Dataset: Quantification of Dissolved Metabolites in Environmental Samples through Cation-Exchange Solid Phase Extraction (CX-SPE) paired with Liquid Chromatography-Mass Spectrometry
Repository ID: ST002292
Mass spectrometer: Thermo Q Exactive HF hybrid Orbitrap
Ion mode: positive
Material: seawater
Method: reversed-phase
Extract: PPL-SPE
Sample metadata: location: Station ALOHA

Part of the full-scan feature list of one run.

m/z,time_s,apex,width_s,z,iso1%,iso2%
624.381,261,4.3e5,3,1,26,-
148.076,261,6.9e4,5,-,-,-
207.088,262,2.2e5,3,-,-,-
651.392,262,1.7e5,4,1,28,-
466.242,262,3.4e5,4,1,21,32
110.522,262,2.1e5,6,-,-,-
414.176,262,9.1e4,84,-,-,-
395.134,262,7.9e4,113,-,-,-
471.197,262,7.6e4,4,-,-,-
494.273,262,6.7e4,3,-,-,-
547.344,263,1.1e5,2,-,-,-
373.696,263,8.2e4,2,-,-,-
530.318,263,7.3e4,3,-,-,-
382.209,263,2.7e5,2,2,34,-
206.082,263,1.5e5,4,-,-,-
288.181,263,8.6e4,4,-,-,-
746.385,263,7.3e4,1,-,-,-
188.564,264,4.1e5,5,-,-,-
371.266,264,2.6e5,3,-,-,-
436.231,265,1.6e5,3,-,-,-
215.175,265,1.2e5,4,-,-,-
255.171,266,1.6e5,3,-,-,-
318.239,266,2.1e5,3,1,15,-
295.163,266,1.8e5,3,-,-,-
239.128,266,6.4e4,29,-,-,-
544.334,267,1.0e5,4,-,-,-
425.145,267,6.7e4,83,-,-,-
291.134,267,1.0e5,4,-,-,-
177.128,268,9.4e4,4,-,-,-
230.175,268,2.6e5,4,1,12,-
285.131,268,6.6e4,3,-,-,-
167.107,268,4.0e5,4,1,13,-
185.117,268,2.2e5,5,-,-,-
545.328,268,1.6e5,2,-,-,-
151.112,268,1.3e5,7,-,-,-
149.096,268,1.2e5,5,-,-,-
580.355,268,1.1e5,3,-,-,-
207.099,268,8.5e4,3,-,-,-
143.107,269,3.5e5,5,-,-,-
202.144,269,2.5e5,4,-,-,-
